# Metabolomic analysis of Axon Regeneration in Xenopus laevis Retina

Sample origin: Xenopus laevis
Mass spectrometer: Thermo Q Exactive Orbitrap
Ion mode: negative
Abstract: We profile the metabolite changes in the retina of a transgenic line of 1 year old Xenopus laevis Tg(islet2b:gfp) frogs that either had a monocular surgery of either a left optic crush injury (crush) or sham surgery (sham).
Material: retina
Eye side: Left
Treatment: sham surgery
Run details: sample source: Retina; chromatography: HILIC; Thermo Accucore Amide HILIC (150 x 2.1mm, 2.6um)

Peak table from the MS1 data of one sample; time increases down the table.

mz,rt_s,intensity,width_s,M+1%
217.0296,355,3.5e3,6,-
330.9640,355,3.5e3,8,-
257.9191,355,3.3e3,5,-
296.8905,355,3.3e3,7,-
114.9887,355,2.8e3,6,-
327.9700,355,2.8e3,6,-
174.9554,355,2.6e3,5,-
92.9268,355,2.4e3,10,-
400.9096,355,2.3e3,7,-
326.9037,355,2.3e3,10,-
179.0555,355,2.3e3,10,-
256.9028,355,2.2e3,7,-
390.8809,355,2.2e3,6,-
119.0339,355,2.2e3,8,-
452.9233,355,2.2e3,9,-
130.9566,355,2.2e3,6,-
230.8997,355,2.2e3,10,-
308.9165,355,2.1e3,7,-
468.8972,355,2.0e3,8,-
364.8779,355,1.9e3,10,-
299.0695,355,1.9e3,6,-
223.0499,355,1.9e3,10,-
162.9117,355,1.7e3,8,-
348.8962,355,1.5e3,7,-
172.0873,356,2.1e4,10,-
92.0058,357,9.8e3,10,-
82.9528,357,2.2e3,8,-
146.9377,359,1.7e3,7,-
789.5171,361,1.9e3,9,-
102.9556,368,1.5e4,4,-
105.0181,368,6.0e3,4,-
132.8668,368,4.8e3,6,-
80.9736,370,2.3e4,4,-
102.9556,370,1.3e4,3,-
82.9706,370,8.2e3,4,-
92.0058,370,5.9e3,9,-
82.9529,370,4.2e3,6,-
92.9268,371,3.5e3,9,-
94.9237,371,1.9e3,7,-
134.8638,373,4.3e3,10,-
87.7212,373,1.8e3,12,-
248.9605,374,2.7e4,4,-
190.9279,374,2.0e4,4,-
164.8353,374,1.7e4,5,-
132.8668,374,1.5e4,6,-
170.8701,374,1.4e4,4,-
170.9435,374,1.2e4,7,-
124.0063,374,1.1e4,4,-
238.9316,374,1.1e4,4,-
316.9481,374,1.0e4,4,-
172.8672,374,9.0e3,5,-
196.9465,374,8.1e3,4,-
215.0325,374,8.0e3,4,-
180.8990,374,7.5e3,6,-
258.9160,374,7.4e3,4,-
127.0002,374,7.3e3,5,-
130.0612,374,5.7e3,4,-
104.9527,374,5.5e3,9,-
264.9348,374,5.4e3,4,-
113.9878,374,5.0e3,7,-
240.9287,374,4.8e3,5,-
189.9310,374,4.7e3,5,-
204.9437,374,4.6e3,6,-
137.0082,374,4.2e3,7,-
384.9358,374,4.2e3,8,-
158.8459,374,4.1e3,15,-
129.9747,374,4.0e3,6,-
332.9222,374,4.0e3,6,-
136.8621,374,3.9e3,12,-
221.0527,374,3.9e3,17,-
118.9296,374,3.9e3,7,-
225.0614,374,3.8e3,16,-
157.0110,374,3.8e3,12,-
173.0907,374,3.6e3,7,-
217.0296,374,3.6e3,10,-
198.0492,374,3.5e3,7,-
218.0932,374,3.4e3,7,-
194.9882,374,3.0e3,4,-
262.9764,374,2.8e3,14,-
191.9943,374,2.6e3,12,-
247.8903,374,1.9e3,10,-
169.8732,374,1.8e3,10,-
208.9343,374,1.5e3,6,-
223.0498,374,1.4e3,7,-
186.9176,376,1.9e3,10,-
162.8382,377,3.0e4,6,-
134.8639,378,6.2e3,4,-
184.8858,379,2.0e3,17,-
316.8747,379,1.8e3,13,-
789.4786,380,1.7e3,18,-
172.0873,382,3.9e4,4,-
80.9736,382,3.6e4,4,-
132.8668,382,1.8e4,4,-
208.0643,382,1.4e4,4,-
89.0232,382,6.6e3,7,-
172.9406,382,5.9e3,7,-
210.0614,382,5.8e3,4,-
306.9194,382,5.8e3,5,-
92.9268,382,4.8e3,4,-
137.0081,382,4.2e3,6,-
129.9747,382,3.9e3,6,-
257.9191,382,3.5e3,10,-
330.9638,382,2.7e3,8,-
384.8624,382,2.0e3,13,-
322.8933,382,1.8e3,15,-
308.9165,382,1.7e3,5,-
249.9639,382,1.6e3,10,-
789.4987,384,1.8e3,28,-
87.7231,384,1.5e3,22,-
87.7247,386,1.5e3,14,-
789.5168,386,1.5e3,6,-
102.9556,387,2.1e4,3,-
92.0058,387,9.6e3,4,-
105.0181,387,8.9e3,3,-
190.9278,387,7.2e3,5,-
82.9529,387,6.7e3,10,-
132.8668,387,6.2e3,6,-
92.9268,387,4.9e3,5,-
218.0932,387,4.3e3,5,-
212.9788,387,1.4e3,22,-
162.8383,390,2.1e4,8,-
105.0180,392,2.4e3,5,-
190.9278,395,7.6e3,3,-
789.4679,395,1.4e3,9,-
102.9556,396,2.0e4,4,-
82.9706,396,1.6e4,4,-
92.0058,396,1.2e4,4,-
128.9585,396,1.1e4,4,-
82.9529,396,7.7e3,4,-
180.8990,396,7.3e3,4,-
89.0232,396,6.0e3,6,-
92.9268,396,5.4e3,6,-
137.0081,396,2.9e3,10,-
164.8353,397,2.3e4,7,-
132.8668,397,1.7e4,7,-
170.8701,397,1.6e4,5,-
170.9435,397,1.1e4,8,-
134.8639,397,9.1e3,5,-
134.8647,397,8.2e3,6,-
174.8642,397,1.6e3,5,-
189.9310,399,5.1e3,9,-
87.7169,400,1.5e3,10,-
190.9279,401,1.9e4,6,-
128.9585,401,1.0e4,4,-
174.9554,401,4.5e3,7,-
132.8668,405,3.3e4,4,-
134.8641,405,2.0e4,7,-
180.8990,405,1.4e4,5,-
136.8621,405,8.1e3,8,-
105.0180,405,7.1e3,4,-
384.9357,405,6.8e3,5,-
166.8324,405,6.3e3,6,-
82.9706,405,6.0e3,4,-
204.9437,405,5.6e3,17,-
126.8800,405,5.4e3,13,-
146.9377,405,5.1e3,26,-
129.9748,405,4.8e3,8,-
225.0614,405,4.6e3,10,-
332.9223,405,4.2e3,7,-
221.0526,405,3.9e3,25,-
136.8609,405,3.8e3,10,-
179.9021,405,3.7e3,15,-
217.0296,405,3.6e3,18,-
316.8747,405,3.5e3,28,-
158.9902,405,3.1e3,6,-
262.9763,405,3.1e3,16,-
250.8843,405,2.9e3,6,-
247.8902,405,2.9e3,23,-
374.9069,405,2.8e3,14,-
194.9882,405,2.7e3,8,-
242.9435,405,2.6e3,5,-
384.8624,405,2.6e3,12,-
140.9118,405,2.4e3,9,-
130.0611,405,2.1e3,20,-
87.7192,405,1.7e3,9,-
181.8992,405,1.7e3,6,-
87.7202,405,1.6e3,7,-
442.8943,405,1.4e3,12,-
190.9279,406,3.2e4,5,-
248.9605,406,3.0e4,5,-
170.8701,406,2.9e4,5,-
208.0643,406,2.4e4,4,10
172.8672,406,1.8e4,6,-
316.9481,406,1.4e4,5,-
238.9316,406,1.4e4,5,-
215.0325,406,1.2e4,15,-
104.9527,406,1.0e4,7,-
82.9529,406,9.6e3,4,-
158.8459,406,8.7e3,7,-
124.0063,406,8.6e3,8,-
89.0232,406,7.8e3,6,-
196.9465,406,7.3e3,9,-
248.8871,406,6.8e3,6,-
174.9554,406,6.7e3,7,-
218.0932,406,6.5e3,9,-
326.9036,406,5.7e3,7,-
306.9194,406,5.6e3,9,-
264.9346,406,5.4e3,9,-
157.0110,406,4.7e3,25,-
240.9287,406,4.6e3,22,-
94.9238,406,3.7e3,8,-
235.0836,406,2.7e3,8,-
84.9499,406,2.5e3,6,-
87.7224,406,1.6e3,19,-
286.0813,406,1.4e3,9,-
170.9435,407,2.2e4,5,-
258.9160,407,1.3e4,5,-
172.9406,407,7.6e3,8,-
127.0002,407,7.5e3,5,-
228.9027,407,4.9e3,16,-
118.9297,407,4.9e3,8,-
330.9639,407,2.6e3,14,-
182.0219,407,2.1e3,6,-
140.9851,407,1.6e3,28,-
789.5114,410,1.9e3,13,-
87.7230,410,1.4e3,17,-
102.9555,411,1.0e4,5,-
164.8353,412,2.6e4,5,-
248.9605,412,2.3e4,5,-
132.8668,412,1.9e4,4,-
190.9279,412,1.6e4,3,-
134.8639,412,1.2e4,5,-
238.9316,412,8.8e3,5,-
134.8650,412,8.0e3,4,-
180.8990,412,7.9e3,5,-
215.0324,412,6.9e3,5,-
124.0063,412,4.8e3,6,-
326.9036,412,4.0e3,13,-
257.9191,412,3.9e3,21,-
248.8871,412,3.8e3,6,-
306.9193,412,3.7e3,5,-
118.9297,412,3.3e3,20,-
174.8642,412,2.5e3,10,-
230.8998,412,2.4e3,27,-
218.9632,412,1.6e3,7,-
150.8858,412,1.5e3,19,-
82.9706,414,8.9e3,7,-
208.9342,414,2.2e3,12,-
217.0296,414,2.0e3,15,-
128.8770,414,1.4e3,10,-
180.9724,417,3.5e4,3,-
190.9279,417,1.6e4,4,-
170.8701,417,1.6e4,3,-
104.9527,417,4.9e3,10,-
172.9406,417,4.5e3,16,-
789.5211,417,2.1e3,10,-
184.8859,417,1.8e3,17,-
286.0812,417,1.5e3,9,-
194.9147,417,1.4e3,9,-
132.8668,418,1.7e4,3,-
128.9585,418,1.1e4,3,-
126.8799,418,4.0e3,12,-
136.9088,418,1.9e3,10,-
92.0058,422,2.5e4,4,-
208.0643,422,2.1e4,14,-
82.9529,422,1.8e4,5,-
170.9435,422,1.8e4,4,-
134.8639,422,1.7e4,4,-
92.9268,422,1.2e4,7,-
89.0232,422,1.0e4,12,-
93.0067,422,9.8e3,8,-
210.0613,422,8.8e3,7,-
94.9238,422,7.1e3,12,-
137.0082,422,6.1e3,14,-
84.9499,422,4.9e3,13,-
158.9902,422,4.5e3,15,-
182.8961,422,3.5e3,17,-
135.0289,422,2.6e3,15,-
87.7266,424,1.5e3,22,-
102.9556,426,1.7e4,5,-
190.9279,426,1.5e4,8,-
170.8701,426,1.5e4,7,-
104.9527,426,6.2e3,4,-
87.7255,427,2.0e3,9,-
134.8640,429,1.1e4,6,-
128.9585,429,9.8e3,7,-
170.9435,429,9.5e3,7,-
180.8990,429,6.1e3,7,-
136.8621,429,5.5e3,15,-
210.0614,429,5.2e3,7,-
789.5422,429,1.9e3,13,-
82.9707,430,1.4e4,3,-
172.0873,434,3.7e4,6,-
132.8668,434,2.2e4,7,-
170.8701,434,2.2e4,6,-
190.9279,434,2.1e4,5,-
208.0643,434,1.7e4,8,-
172.8672,434,1.3e4,10,-
128.9585,434,1.1e4,3,-
158.8459,434,7.4e3,10,-
146.9377,434,4.5e3,7,-
204.9437,434,4.2e3,8,-
126.8800,434,3.9e3,12,-
166.8324,434,3.9e3,7,-
184.8859,434,2.8e3,4,-
384.8624,434,2.0e3,9,-
171.8703,434,1.9e3,8,-
87.7266,435,1.7e3,6,-
180.9724,436,3.6e4,8,-
102.9556,436,2.1e4,4,-
248.9605,436,1.8e4,8,-
134.8639,436,1.5e4,8,-
128.9585,436,1.4e4,3,-
82.9706,436,1.4e4,5,-
105.0181,436,1.2e4,3,-
170.9435,436,1.0e4,8,-
104.9527,436,6.8e3,3,-
384.9358,436,3.8e3,7,-
94.9238,436,3.2e3,13,-
242.9436,436,1.8e3,12,-
92.0058,443,1.0e4,5,-
87.7227,445,2.0e3,8,-
170.8701,449,3.4e4,4,-
190.9279,449,3.3e4,3,-
208.0643,449,3.2e4,4,11
248.9605,449,3.0e4,4,-
134.8639,449,2.5e4,3,-
172.8672,449,2.2e4,4,-
80.9736,449,1.8e4,5,-
170.9435,449,1.8e4,4,-
128.9585,449,1.7e4,3,-
134.8650,449,1.7e4,3,-
102.9556,449,1.4e4,4,-
180.8990,449,1.4e4,6,-
158.8459,449,1.2e4,4,-
316.9481,449,1.2e4,4,-
238.9315,449,1.2e4,4,-
136.8621,449,1.2e4,4,-
258.9160,449,1.1e4,6,-
189.9310,449,1.1e4,6,-
174.9554,449,8.8e3,6,-
113.9878,449,7.8e3,4,-
82.9706,449,7.3e3,4,-
166.8324,449,6.6e3,12,-
92.0058,449,6.4e3,4,-
127.0002,449,5.8e3,8,-
196.9465,449,5.5e3,14,-
264.9347,449,5.2e3,10,-
384.9358,449,4.4e3,13,-
240.9286,449,3.8e3,6,-
230.8997,449,3.5e3,6,-
128.8770,449,3.4e3,6,-
158.9903,449,3.0e3,13,-
157.0110,449,2.9e3,10,-
286.0812,449,1.7e3,10,-
789.4901,451,1.4e3,19,-
132.8667,453,1.1e4,4,-
172.0873,454,2.5e4,5,-
180.9724,454,2.3e4,5,-
164.8353,454,2.0e4,5,-
248.9605,454,1.3e4,4,-
170.8701,454,1.1e4,5,-
190.9279,454,1.1e4,3,-
134.8639,454,9.1e3,6,-
128.9585,454,8.5e3,4,-
172.8672,454,7.8e3,4,-
316.9481,454,5.2e3,5,-
102.9555,454,4.9e3,3,-
158.8459,454,4.8e3,4,-
136.8621,454,3.5e3,4,-
204.9436,454,2.3e3,6,-
92.0058,455,1.5e4,4,-
105.0181,455,1.4e4,4,-
208.0643,455,1.4e4,5,-
104.9527,455,7.3e3,4,-
93.0067,455,5.9e3,3,-
218.0932,455,5.7e3,4,-
92.9268,455,5.2e3,4,-
210.0613,455,4.1e3,5,-
137.0082,455,3.3e3,4,-
89.0231,455,3.3e3,4,-
235.0835,455,3.2e3,4,-
172.9405,455,3.0e3,4,-
179.9021,455,1.9e3,4,-
180.9724,461,4.1e4,7,-
132.8668,461,3.9e4,5,-
190.9279,461,3.4e4,7,-
170.8701,461,3.3e4,6,-
208.0643,461,2.3e4,7,12
172.8672,461,2.1e4,5,-
248.9605,461,1.9e4,7,-
158.8459,461,1.3e4,7,-
258.9160,461,1.2e4,7,-
170.9435,461,1.1e4,7,-
189.9310,461,9.8e3,8,-
238.9316,461,8.3e3,8,-
146.9377,461,7.8e3,4,-
174.9554,461,7.6e3,7,-
316.9481,461,7.5e3,7,-
126.8799,461,6.7e3,4,-
248.8871,461,6.4e3,6,-
204.9437,461,6.1e3,5,-
124.0063,461,5.1e3,5,-
196.9465,461,4.0e3,7,-
127.0002,461,3.9e3,7,-
129.9747,461,3.7e3,7,-
384.9358,461,3.6e3,7,-
192.9283,461,3.0e3,10,-
306.9194,461,3.0e3,6,-
194.9882,461,2.0e3,5,-
